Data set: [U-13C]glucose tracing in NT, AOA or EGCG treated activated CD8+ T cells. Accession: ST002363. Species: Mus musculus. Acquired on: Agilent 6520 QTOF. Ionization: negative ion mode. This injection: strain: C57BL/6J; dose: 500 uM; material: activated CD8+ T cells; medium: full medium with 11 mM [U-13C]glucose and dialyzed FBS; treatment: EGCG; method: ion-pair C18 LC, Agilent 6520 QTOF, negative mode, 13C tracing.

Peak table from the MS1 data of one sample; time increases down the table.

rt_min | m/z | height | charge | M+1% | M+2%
7.37 | 132.867 | 1.4e3 | - | - | -
7.37 | 422.972 | 2.0e3 | - | - | -
7.38 | 494.167 | 3.3e3 | - | - | -
7.38 | 444.032 | 2.6e3 | - | - | -
7.38 | 219.978 | 2.1e3 | - | - | -
7.38 | 194.029 | 1.2e3 | - | - | -
7.38 | 399.153 | 1.8e3 | - | - | -
7.38 | 134.865 | 1.4e3 | - | - | -
7.38 | 195.033 | 1.4e3 | - | - | -
7.39 | 400.989 | 3.9e3 | - | - | -
7.39 | 422.975 | 2.0e3 | - | - | -
7.39 | 482.126 | 1.6e3 | - | - | -
7.39 | 466.013 | 1.6e3 | - | - | -
7.39 | 370.998 | 1.3e3 | - | - | -
7.39 | 176.935 | 1.8e3 | - | - | -
7.39 | 354.058 | 1.3e3 | - | - | -
7.39 | 275.985 | 1.5e3 | - | - | -
7.40 | 280.039 | 2.4e3 | - | - | -
7.40 | 299.065 | 1.3e3 | - | - | -
7.41 | 379.927 | 1.2e3 | - | - | -
7.42 | 197.970 | 2.7e3 | - | - | -
7.42 | 288.085 | 2.9e3 | - | - | -
7.42 | 275.987 | 1.3e3 | - | - | -
7.44 | 956.976 | 1.6e3 | - | - | -
7.44 | 226.981 | 1.4e3 | - | - | -
7.47 | 308.076 | 3.1e3 | - | - | -
7.47 | 306.072 | 1.9e3 | - | - | -
7.50 | 388.123 | 1.5e3 | - | - | -
7.50 | 180.973 | 1.3e3 | - | - | -
7.50 | 335.134 | 1.1e3 | - | - | -
7.52 | 229.092 | 1.3e3 | - | - | -
7.52 | 353.148 | 2.7e3 | - | - | -
7.52 | 185.075 | 1.3e3 | - | - | -
7.52 | 399.154 | 3.3e3 | - | - | -
7.53 | 391.123 | 4.1e3 | - | - | -
7.54 | 170.832 | 1.2e3 | - | - | -
7.57 | 351.072 | 4.3e3 | - | - | -
7.57 | 352.075 | 2.0e3 | - | - | -
7.59 | 307.114 | 2.0e3 | - | - | -
7.59 | 346.055 | 1.9e3 | - | - | -
7.62 | 69.069 | 1.3e3 | - | - | -
7.62 | 226.983 | 1.1e3 | - | - | -
7.65 | 343.090 | 1.3e3 | - | - | -
7.67 | 154.927 | 1.7e3 | - | - | -
7.67 | 154.971 | 1.1e3 | - | - | -
7.71 | 180.974 | 1.3e3 | - | - | -
7.72 | 232.944 | 1.2e3 | - | - | -
7.74 | 296.056 | 2.1e3 | - | - | -
7.74 | 382.123 | 1.8e3 | - | - | -
7.75 | 382.119 | 1.9e3 | - | - | -
7.76 | 309.078 | 3.0e3 | 1 | 17 | -
7.76 | 314.122 | 1.6e3 | - | - | -
7.76 | 242.094 | 1.4e3 | - | - | -
7.76 | 154.973 | 2.0e3 | - | - | -
7.76 | 287.096 | 4.4e3 | - | - | -
7.76 | 619.302 | 3.8e3 | - | - | -
7.76 | 489.155 | 2.3e3 | - | - | -
7.77 | 445.192 | 4.5e3 | 1 | 19 | -
7.77 | 565.291 | 3.7e3 | - | - | -
7.78 | 211.078 | 2.8e3 | - | - | -
7.78 | 427.156 | 2.1e3 | 1 | 20 | 36
7.78 | 467.178 | 1.1e3 | - | - | -
7.78 | 967.004 | 2.1e3 | - | - | -
7.78 | 204.971 | 1.8e3 | - | - | -
7.78 | 437.185 | 2.4e3 | - | - | -
7.79 | 233.059 | 2.4e3 | - | - | -
7.79 | 334.125 | 1.9e3 | 1 | 34 | -
7.79 | 505.163 | 1.1e3 | - | - | -
7.79 | 391.038 | 1.4e3 | - | - | -
7.80 | 503.151 | 1.1e3 | - | - | -
7.83 | 290.037 | 2.8e3 | - | - | -
7.84 | 350.155 | 2.0e3 | 1 | 23 | -
7.85 | 212.020 | 2.6e3 | - | - | -
7.85 | 222.049 | 3.6e3 | - | - | -
7.85 | 331.113 | 2.9e3 | 1 | 20 | -
7.85 | 296.056 | 2.7e3 | - | - | -
7.85 | 252.039 | 1.9e3 | - | - | -
7.85 | 225.100 | 1.2e3 | - | - | -
7.86 | 274.019 | 2.2e3 | - | - | -
7.87 | 322.146 | 1.4e3 | - | - | -
7.87 | 187.012 | 1.3e3 | - | - | -
7.87 | 203.055 | 1.6e3 | - | - | -
7.90 | 184.001 | 1.6e3 | - | - | -
7.91 | 154.927 | 1.2e3 | - | - | -
7.92 | 69.070 | 1.2e3 | - | - | -
7.93 | 228.063 | 1.5e3 | - | - | -
7.94 | 119.036 | 2.5e3 | - | - | -
7.95 | 164.956 | 3.4e3 | - | - | -
7.95 | 131.082 | 1.6e3 | - | - | -
7.96 | 216.926 | 1.2e3 | - | - | -
7.98 | 333.054 | 1.4e3 | - | - | -
7.99 | 102.956 | 1.7e3 | - | - | -
8.00 | 327.067 | 2.1e3 | - | - | -
8.00 | 180.972 | 1.1e3 | - | - | -
8.07 | 259.021 | 1.4e3 | - | - | -
8.08 | 655.108 | 1.8e3 | - | - | -
8.08 | 657.113 | 2.7e3 | 1 | 52 | 74
8.08 | 193.026 | 2.2e3 | - | - | -
8.08 | 645.187 | 1.8e3 | - | - | -
8.09 | 191.019 | 2.0e3 | - | - | -
8.09 | 643.175 | 1.3e3 | 1 | 66 | -
8.09 | 195.032 | 1.1e3 | - | - | -
8.09 | 296.039 | 1.1e3 | - | - | -
8.10 | 640.155 | 3.5e3 | 1 | 55 | 37
8.11 | 711.114 | 1.1e3 | - | - | -
8.11 | 634.131 | 3.8e3 | - | - | -
8.13 | 482.101 | 3.2e3 | 1 | 27 | -
8.13 | 486.114 | 1.9e3 | - | - | -
8.14 | 449.067 | 3.4e3 | 1 | 39 | -
8.14 | 484.107 | 3.0e3 | 1 | 47 | -
8.14 | 447.061 | 4.5e3 | 1 | 31 | -
8.15 | 451.073 | 1.4e3 | - | - | -
8.16 | 239.016 | 3.6e3 | - | - | -
8.18 | 116.928 | 1.9e3 | - | - | -
8.18 | 164.955 | 3.0e3 | - | - | -
8.22 | 347.103 | 2.5e3 | - | - | -
8.22 | 348.106 | 1.5e3 | - | - | -
8.22 | 337.074 | 1.4e3 | - | - | -
8.23 | 180.974 | 1.3e3 | - | - | -
8.24 | 226.980 | 1.2e3 | - | - | -
8.25 | 102.956 | 1.6e3 | - | - | -
8.28 | 452.076 | 3.2e3 | 1 | 45 | 19
8.28 | 446.053 | 1.5e3 | - | - | -
8.28 | 467.034 | 1.3e3 | - | - | -
8.31 | 69.069 | 1.3e3 | - | - | -
8.42 | 545.069 | 4.0e3 | 1 | 23 | -
8.43 | 552.093 | 4.2e3 | - | - | -
8.43 | 572.068 | 1.2e3 | - | - | -
8.43 | 770.110 | 1.1e3 | - | - | -
8.44 | 549.083 | 2.4e3 | - | - | -
8.45 | 672.134 | 1.6e3 | - | - | -
8.45 | 160.841 | 1.5e3 | - | - | -
8.45 | 146.938 | 1.2e3 | - | - | -
8.46 | 553.096 | 1.9e3 | - | - | -
8.48 | 180.973 | 1.3e3 | - | - | -
8.49 | 198.894 | 1.7e3 | - | - | -
8.49 | 138.895 | 1.6e3 | - | - | -
8.49 | 330.829 | 1.5e3 | - | - | -
8.50 | 194.924 | 2.7e3 | - | - | -
8.50 | 104.929 | 2.5e3 | - | - | -
8.50 | 260.916 | 1.8e3 | - | - | -
8.50 | 344.848 | 1.4e3 | - | - | -
8.50 | 488.783 | 1.2e3 | - | - | -
8.51 | 338.860 | 2.5e3 | - | - | -
8.51 | 136.907 | 2.4e3 | - | - | -
8.51 | 454.837 | 1.6e3 | 1 | 24 | -
8.51 | 182.897 | 1.2e3 | - | - | -
8.51 | 298.876 | 1.1e3 | - | - | -
8.51 | 336.861 | 1.4e3 | - | - | -
8.51 | 452.838 | 1.3e3 | 1 | 36 | -
8.51 | 374.898 | 1.2e3 | - | - | -
8.52 | 310.893 | 1.3e3 | - | - | -
8.52 | 180.899 | 2.3e3 | - | - | -
8.52 | 418.889 | 2.1e3 | 1 | 39 | -
8.52 | 248.887 | 1.4e3 | - | - | -
8.52 | 424.872 | 1.2e3 | 1 | 34 | -
8.53 | 420.889 | 2.9e3 | 1 | 34 | 67
8.53 | 294.880 | 2.6e3 | 1 | 25 | 82
8.53 | 305.911 | 1.4e3 | - | - | -
8.53 | 116.986 | 1.4e3 | - | - | -
8.54 | 341.947 | 1.7e3 | - | - | -
8.55 | 388.937 | 3.9e3 | 1 | 36 | -
8.55 | 387.941 | 3.5e3 | - | - | -
8.55 | 454.926 | 1.9e3 | - | - | -
8.55 | 342.945 | 1.7e3 | - | - | -
8.55 | 115.990 | 1.4e3 | - | - | -
8.55 | 500.920 | 2.3e3 | - | - | -
8.55 | 456.925 | 1.2e3 | - | - | -
8.56 | 322.941 | 3.0e3 | - | - | -
8.56 | 502.920 | 2.0e3 | 1 | 47 | 39
8.56 | 376.907 | 1.5e3 | 1 | 39 | 65
8.56 | 276.953 | 1.4e3 | - | - | -
8.56 | 264.927 | 2.9e3 | - | - | -
8.56 | 501.921 | 1.8e3 | - | - | -
8.56 | 392.908 | 1.2e3 | - | - | -
8.56 | 323.941 | 1.2e3 | - | - | -
8.56 | 263.931 | 1.6e3 | - | - | -
8.57 | 148.949 | 4.3e3 | - | - | -
8.57 | 150.946 | 2.2e3 | - | - | -
8.57 | 278.925 | 2.1e3 | - | - | -
8.57 | 408.932 | 1.3e3 | - | - | -
8.58 | 210.950 | 2.4e3 | - | - | -
8.58 | 208.961 | 2.0e3 | - | - | -
8.58 | 390.928 | 1.7e3 | - | - | -
8.58 | 227.967 | 1.2e3 | - | - | -
8.58 | 392.915 | 1.2e3 | - | - | -
8.59 | 324.940 | 1.3e3 | - | - | -
8.59 | 957.970 | 3.1e3 | - | - | -
8.61 | 164.946 | 1.6e3 | - | - | -
8.62 | 126.881 | 3.2e3 | - | - | -
8.63 | 172.867 | 2.8e3 | - | - | -
8.63 | 294.878 | 2.0e3 | - | - | -
8.66 | 170.870 | 3.8e3 | - | - | -
8.66 | 240.854 | 1.8e3 | - | - | -
8.66 | 208.959 | 1.3e3 | - | - | -
8.67 | 128.878 | 1.9e3 | - | - | -
8.67 | 196.896 | 1.2e3 | - | - | -
8.68 | 164.836 | 2.2e3 | - | - | -
8.68 | 164.951 | 2.0e3 | - | - | -
8.69 | 238.858 | 3.1e3 | - | - | -
